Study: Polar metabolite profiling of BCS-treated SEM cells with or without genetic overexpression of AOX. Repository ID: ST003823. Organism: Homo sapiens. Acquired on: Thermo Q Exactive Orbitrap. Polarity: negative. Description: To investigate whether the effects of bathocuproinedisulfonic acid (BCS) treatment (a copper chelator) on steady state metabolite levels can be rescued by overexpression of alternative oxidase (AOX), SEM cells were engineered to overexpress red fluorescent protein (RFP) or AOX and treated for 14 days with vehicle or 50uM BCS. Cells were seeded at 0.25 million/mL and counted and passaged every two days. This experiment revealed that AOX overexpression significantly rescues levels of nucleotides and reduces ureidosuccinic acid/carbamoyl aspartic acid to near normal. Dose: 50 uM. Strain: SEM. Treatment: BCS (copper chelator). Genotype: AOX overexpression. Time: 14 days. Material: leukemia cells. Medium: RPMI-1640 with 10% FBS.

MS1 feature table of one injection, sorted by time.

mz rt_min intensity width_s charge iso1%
342.980 8.28 1.8e5 13 - -
333.062 8.28 1.6e5 7 - -
322.046 8.28 1.6e5 4 - -
361.057 8.28 1.5e5 4 - -
318.064 8.28 1.4e5 6 - -
132.868 8.28 1.3e5 15 - -
243.009 8.28 1.2e5 6 - -
393.049 8.28 1.1e5 10 - -
223.028 8.28 9.7e4 6 - -
487.993 8.28 9.1e4 9 - -
305.032 8.28 8.9e4 9 - -
534.022 8.28 7.5e4 9 - -
435.054 8.28 6.0e4 6 - -
509.016 8.28 6.0e4 9 - -
317.032 8.30 2.2e5 12 - -
317.994 8.30 2.0e5 9 - -
288.041 8.30 1.7e5 7 - -
144.006 8.30 1.2e6 14 - -
216.993 8.30 8.6e5 7 - -
88.040 8.30 8.3e5 20 - -
88.004 8.30 7.4e5 12 - -
196.986 8.30 6.9e5 7 - -
244.023 8.30 4.3e5 9 - -
323.043 8.30 3.9e5 9 1 5
319.031 8.30 3.8e5 9 - -
92.928 8.30 3.1e5 13 - -
116.007 8.30 3.0e5 9 - -
178.975 8.30 1.8e5 4 - -
198.983 8.30 1.7e5 7 - -
72.993 8.30 1.7e5 91 - -
133.014 8.30 1.3e5 42 - -
318.986 8.30 1.3e5 12 - -
513.024 8.30 1.3e5 12 - -
248.054 8.30 1.3e5 4 - -
466.011 8.30 9.6e4 7 - -
311.062 8.30 8.8e4 9 - -
664.986 8.30 8.7e4 9 - -
216.009 8.30 7.6e4 6 - -
535.004 8.30 7.2e4 7 - -
356.998 8.30 6.1e4 10 - -
339.045 8.30 5.9e4 9 - -
353.008 8.30 5.8e4 4 - -
105.019 8.33 9.3e5 32 - -
182.988 8.33 9.3e5 9 - -
158.993 8.33 3.8e5 13 - -
808.122 8.33 2.1e5 10 - -
216.000 8.33 1.1e5 6 - -
275.040 8.33 8.3e4 25 - -
381.085 8.33 7.0e4 11 - -
360.039 8.33 6.0e4 4 - -
390.036 8.35 1.1e6 9 - -
379.033 8.35 1.1e6 6 1 13
345.027 8.35 9.4e5 8 1 14
390.048 8.35 7.7e5 10 1 14
371.047 8.35 3.1e5 9 - -
378.035 8.35 2.9e5 8 - -
374.054 8.35 2.9e5 9 - -
389.052 8.35 2.4e5 8 - -
305.015 8.35 2.4e5 6 - -
344.030 8.35 2.2e5 6 - -
361.022 8.35 2.1e5 6 - -
410.046 8.35 2.0e5 11 1 37
336.057 8.35 1.7e5 8 - -
375.998 8.35 1.4e5 12 - -
222.991 8.35 1.3e5 9 - -
161.036 8.35 1.3e5 35 - -
350.041 8.35 1.2e5 5 - -
86.001 8.35 1.2e5 9 - -
202.973 8.35 9.7e4 6 - -
310.998 8.35 8.6e4 6 - -
299.022 8.35 8.1e4 6 - -
367.032 8.35 7.5e4 6 - -
403.556 8.35 6.9e4 14 - -
421.043 8.35 6.8e4 5 - -
333.027 8.35 6.3e4 11 - -
346.059 8.37 6.4e4 14 - -
257.981 8.38 5.1e5 3 - -
160.025 8.38 5.1e5 14 - -
154.014 8.38 3.4e5 48 - -
175.044 8.38 1.4e5 26 - -
405.027 8.38 1.3e5 7 - -
247.994 8.38 1.1e5 15 - -
157.050 8.38 1.0e5 35 - -
131.023 8.38 1.0e5 12 - -
423.005 8.38 9.8e4 9 - -
405.047 8.38 9.6e4 16 - -
366.068 8.38 9.2e4 22 - -
437.030 8.38 8.1e4 12 - -
244.985 8.38 7.6e4 3 - -
293.051 8.38 7.6e4 8 - -
242.176 8.38 7.2e4 36 - -
294.009 8.38 6.4e4 5 - -
372.050 8.38 6.3e4 5 - -
88.004 8.40 1.1e6 12 - -
191.039 8.40 4.5e5 15 - -
381.031 8.40 3.3e5 35 - -
226.018 8.40 1.8e5 42 - -
100.040 8.40 1.4e5 14 - -
404.044 8.40 1.4e5 8 - -
358.039 8.40 1.2e5 8 - -
372.971 8.40 1.2e5 16 - -
179.020 8.40 1.1e5 14 - -
183.012 8.40 8.0e4 29 - -
441.015 8.40 7.7e4 6 - -
213.186 8.40 6.2e4 6 - -
297.022 8.40 6.2e4 6 - -
406.043 8.42 2.4e5 23 - -
143.071 8.43 1.3e5 32 - -
193.008 8.43 1.1e5 33 - -
392.064 8.43 9.0e4 12 - -
235.170 8.43 8.2e4 35 - -
403.061 8.45 1.3e5 9 1 22
408.060 8.45 1.2e6 11 1 13
304.067 8.45 4.6e5 12 1 12
351.037 8.45 4.6e5 3 - -
380.064 8.45 4.3e5 3 - -
408.046 8.45 4.0e5 14 - -
426.069 8.45 3.7e5 3 - -
397.043 8.45 3.3e5 8 - -
427.053 8.45 3.3e5 11 1 14
407.063 8.45 3.2e5 9 - -
230.030 8.45 3.1e5 3 - -
138.986 8.45 2.7e5 6 - -
330.046 8.45 2.4e5 3 - -
367.052 8.45 2.3e5 3 - -
378.048 8.45 2.1e5 8 - -
274.000 8.45 2.0e5 5 - -
260.992 8.45 1.6e5 4 - -
300.036 8.45 1.5e5 4 - -
244.046 8.45 1.2e5 8 - -
217.016 8.45 1.2e5 18 - -
375.037 8.45 1.2e5 3 - -
426.937 8.45 1.2e5 3 - -
586.992 8.45 1.2e5 3 - -
216.032 8.45 1.1e5 12 - -
302.052 8.45 1.1e5 3 - -
138.002 8.45 9.8e4 26 - -
135.971 8.45 9.7e4 32 - -
274.056 8.45 9.6e4 3 - -
382.051 8.45 9.3e4 9 - -
426.056 8.45 8.7e4 9 - -
423.058 8.45 8.5e4 20 - -
394.043 8.45 8.1e4 11 - -
185.118 8.45 8.1e4 20 - -
350.976 8.45 7.9e4 4 - -
320.062 8.45 7.8e4 14 - -
396.046 8.45 7.4e4 9 - -
171.030 8.45 7.2e4 17 - -
347.043 8.45 7.0e4 4 - -
416.947 8.45 6.5e4 5 - -
407.027 8.45 6.0e4 20 - -
424.054 8.47 8.7e4 16 - -
112.988 8.48 7.9e5 6 - -
382.063 8.48 1.8e5 12 - -
578.949 8.48 1.6e5 9 - -
88.988 8.48 1.5e5 30 - -
134.046 8.48 1.4e5 17 - -
178.992 8.48 1.4e5 35 - -
197.995 8.48 1.2e5 14 - -
200.020 8.48 1.1e5 29 - -
295.885 8.48 1.0e5 16 - -
294.993 8.48 8.7e4 38 - -
419.988 8.48 8.1e4 21 - -
390.981 8.48 7.9e4 17 - -
118.998 8.48 7.0e4 15 - -
297.883 8.48 6.9e4 18 - -
664.119 8.50 1.9e5 11 - -
264.160 8.50 1.2e5 35 - -
108.003 8.50 1.1e5 15 - -
348.057 8.50 1.0e5 20 - -
305.051 8.50 8.3e4 15 - -
151.003 8.50 7.7e4 6 - -
290.088 8.50 6.7e4 6 - -
280.972 8.50 6.2e4 9 - -
100.986 8.50 5.9e4 27 - -
139.984 8.53 1.2e6 14 - -
141.980 8.53 1.3e5 12 - -
185.155 8.53 1.1e5 33 - -
163.061 8.53 1.1e5 32 - -
110.991 8.53 9.4e4 30 - -
152.035 8.53 9.1e4 18 - -
250.144 8.53 8.2e4 12 - -
349.997 8.53 6.3e4 11 - -
157.123 8.55 9.2e5 44 - -
155.000 8.55 4.1e5 35 - -
171.139 8.55 3.9e5 35 - -
227.201 8.55 1.7e5 35 - -
506.980 8.55 1.1e5 11 1 23
231.051 8.55 9.9e4 12 - -
546.957 8.55 9.5e4 10 - -
146.025 8.55 7.7e4 29 - -
343.028 8.55 7.6e4 23 - -
166.040 8.55 7.6e4 14 - -
162.041 8.55 7.6e4 29 - -
215.032 8.55 5.9e4 17 - -
562.954 8.57 1.4e5 13 - -
112.988 8.58 8.5e5 6 - -
143.108 8.58 7.4e5 41 - -
166.054 8.58 2.6e5 32 - -
323.062 8.58 1.7e5 20 - -
123.009 8.58 1.3e5 32 - -
166.014 8.58 1.2e5 29 - -
149.009 8.58 7.8e4 29 - -
173.045 8.58 7.7e4 27 - -
200.986 8.58 7.0e4 30 - -
327.057 8.58 6.4e4 18 - -
93.019 8.58 6.0e4 24 - -
135.045 8.58 5.8e4 32 - -
201.052 8.61 1.1e5 12 - -
205.160 8.61 1.0e5 32 - -
166.999 8.61 8.4e4 12 - -
399.042 8.61 8.0e4 31 - -
213.186 8.61 6.6e4 17 - -
149.034 8.61 6.5e4 15 - -
351.021 8.61 6.1e4 11 - -
321.046 8.63 1.9e5 25 - -
237.124 8.63 1.2e5 39 - -
402.061 8.63 9.1e4 30 - -
221.030 8.63 8.7e4 22 - -
339.200 8.63 6.7e4 30 - -
564.952 8.65 1.9e5 15 - -
254.015 8.65 1.3e5 24 - -
118.051 8.66 6.8e5 11 - -
151.040 8.66 2.1e5 35 - -
129.056 8.66 1.8e5 33 - -
308.098 8.66 1.7e5 12 - -
125.024 8.66 1.4e5 21 - -
197.996 8.66 1.2e5 15 - -
215.056 8.66 1.1e5 17 - -
423.039 8.66 9.6e4 24 - -
155.035 8.66 9.6e4 17 - -
561.970 8.66 9.4e4 12 - -
233.066 8.66 9.1e4 15 - -
74.025 8.66 7.2e4 23 - -
201.113 8.66 6.6e4 29 - -
86.033 8.66 6.0e4 6 - -
152.980 8.66 6.0e4 26 - -
113.061 8.66 5.9e4 15 - -
250.028 8.66 5.8e4 18 - -
565.946 8.68 9.9e4 14 1 34
123.061 8.68 4.3e5 11 - -
395.064 8.68 2.2e5 15 - -
211.001 8.68 1.5e5 9 - -
187.097 8.68 1.0e5 32 - -
361.039 8.68 1.0e5 14 - -
249.149 8.68 8.9e4 41 - -
387.078 8.68 8.8e4 11 - -
199.134 8.68 7.2e4 9 - -
313.004 8.68 6.6e4 26 - -
171.030 8.68 5.9e4 6 - -
129.024 8.68 5.8e4 11 - -
563.949 8.71 6.3e5 15 - -
165.019 8.71 2.9e5 38 - -
269.014 8.71 1.6e5 11 - -
165.035 8.71 1.4e5 11 - -
371.019 8.71 1.3e5 14 - -
143.035 8.71 1.2e5 27 - -
413.075 8.71 1.1e5 12 - -
281.470 8.71 9.7e4 11 - -
379.049 8.71 8.2e4 11 - -
369.085 8.73 6.3e5 9 1 10
317.049 8.73 9.9e4 11 - -
336.062 8.73 7.1e4 11 - -
338.078 8.73 1.4e6 9 - -
357.067 8.73 7.2e5 12 1 16
364.056 8.73 6.3e5 14 - -
167.044 8.73 2.8e5 14 - -
337.058 8.73 2.6e5 12 - -
368.088 8.73 2.0e5 8 - -
320.965 8.73 1.3e5 14 - -
311.062 8.73 1.2e5 9 - -
346.992 8.73 1.0e5 10 - -
353.070 8.73 8.7e4 8 - -
187.022 8.73 8.7e4 9 - -
375.078 8.73 8.5e4 11 - -
177.040 8.73 8.1e4 18 - -
398.058 8.73 7.6e4 10 - -
413.056 8.73 7.1e4 16 - -
221.082 8.73 6.1e4 6 - -
112.999 8.73 5.8e4 24 - -
166.044 8.76 1.3e6 14 - -
255.992 8.76 1.3e6 9 - -
115.076 8.76 6.4e5 36 - -
364.991 8.76 4.4e5 3 - -
154.062 8.76 4.1e5 14 - -
380.064 8.76 3.3e5 14 - -
203.020 8.76 2.8e5 12 - -
165.046 8.76 1.7e5 9 - -
309.063 8.76 1.5e5 14 - -
137.007 8.76 1.5e5 11 - -
165.002 8.76 8.9e4 7 - -
93.001 8.76 7.0e4 27 - -
165.050 8.76 7.0e4 8 - -
177.092 8.76 6.8e4 26 - -
422.039 8.76 6.7e4 7 - -
362.054 8.76 6.4e4 4 - -
259.984 8.76 6.1e4 4 - -
383.064 8.78 1.2e6 14 1 12
448.019 8.78 4.0e5 9 1 17
430.008 8.78 3.3e5 10 1 20
382.066 8.78 2.7e5 14 - -
380.067 8.78 1.4e5 17 - -
381.084 8.78 1.3e5 12 - -
402.014 8.78 8.4e4 9 - -
512.991 8.78 8.2e4 6 - -
545.080 8.78 6.3e4 9 - -
112.988 8.78 1.1e6 9 - -
163.073 8.78 1.0e6 12 - -
212.002 8.78 6.4e5 14 - -
80.965 8.78 5.8e5 38 - -
138.015 8.78 3.4e5 11 - -
129.092 8.78 2.8e5 35 - -
353.053 8.78 2.2e5 14 - -
233.030 8.78 2.2e5 33 - -
364.069 8.78 1.8e5 15 - -
198.986 8.78 1.3e5 30 - -
256.995 8.78 1.1e5 9 - -
131.054 8.78 1.1e5 9 - -
121.012 8.78 1.0e5 9 - -
98.025 8.78 9.8e4 33 - -
135.032 8.78 9.8e4 11 - -
112.012 8.78 9.7e4 35 - -
277.974 8.78 9.3e4 9 - -
261.149 8.78 8.1e4 19 - -
446.003 8.78 7.0e4 7 - -
100.988 8.78 7.0e4 26 - -
127.040 8.78 6.9e4 24 - -
348.029 8.78 6.6e4 26 - -
153.019 8.78 6.1e4 6 - -
401.057 8.80 5.8e5 34 - -
382.080 8.81 4.3e5 12 - -
419.068 8.81 1.6e5 26 - -
92.021 8.81 1.1e5 30 - -
395.046 8.81 9.3e4 7 - -
219.014 8.81 7.3e4 23 - -
380.049 8.81 6.7e4 6 - -
111.020 8.81 5.9e4 29 - -
102.019 8.83 4.5e5 39 - -
347.026 8.83 4.4e5 24 - -
76.970 8.83 3.5e5 35 - -
148.033 8.83 3.3e5 32 - -
435.078 8.83 2.4e5 12 - -
265.056 8.83 1.9e5 13 1 14
118.014 8.83 9.4e4 29 - -
409.062 8.83 7.6e4 9 - -
126.020 8.83 6.6e4 21 - -
405.048 8.83 6.4e4 9 - -
303.035 8.83 6.2e4 13 - -
410.046 8.85 8.4e4 10 - -
92.047 8.86 3.1e5 7 - -
115.040 8.86 2.3e5 35 - -
281.248 8.86 1.2e5 33 - -
242.080 8.86 1.2e5 6 - -
130.998 8.86 1.1e5 20 - -
116.035 8.86 1.0e5 45 - -
144.030 8.86 9.4e4 32 - -
448.122 8.86 8.5e4 6 - -
292.072 8.86 7.1e4 7 - -
220.147 8.86 6.7e4 3 - -
277.181 8.86 5.8e4 4 - -
439.148 8.88 7.9e5 7 1 22
425.086 8.88 1.2e5 12 - -
171.006 8.88 6.9e5 7 - -
88.040 8.88 6.0e5 10 - -
318.096 8.88 4.3e5 9 - -
220.179 8.88 3.4e5 33 - -
106.996 8.88 3.0e5 32 - -
223.028 8.88 2.3e5 34 - -
341.073 8.88 2.3e5 6 1 8
74.991 8.88 1.8e5 33 - -
157.087 8.88 1.7e5 33 - -
382.062 8.88 1.7e5 6 - -
95.980 8.88 1.7e5 35 - -
116.983 8.88 1.6e5 36 - -
145.051 8.88 1.5e5 109 - -
197.022 8.88 1.3e5 6 - -
339.057 8.88 1.2e5 10 - -
363.055 8.88 1.0e5 4 - -
137.024 8.88 9.9e4 32 - -
290.990 8.88 9.7e4 12 - -
319.048 8.88 8.8e4 4 - -
241.217 8.88 7.3e4 33 - -
458.902 8.88 6.2e4 26 - -
506.095 8.88 6.2e4 6 - -
349.058 8.90 1.2e6 4 - -
348.062 8.90 3.0e5 4 - -
245.030 8.90 2.9e5 12 1 5
432.024 8.90 1.7e5 6 1 26
256.095 8.90 1.5e5 9 - -
372.032 8.90 1.0e5 7 - -
192.023 8.91 1.2e6 12 - -
381.981 8.91 9.6e5 10 1 12
392.052 8.91 5.3e5 4 - -
390.048 8.91 4.2e5 5 - -
218.030 8.91 4.0e5 42 - -
383.986 8.91 3.4e5 9 - -
369.057 8.91 2.6e5 9 - -
278.998 8.91 2.2e5 4 - -
361.022 8.91 2.2e5 4 - -
239.059 8.91 1.9e5 35 - -
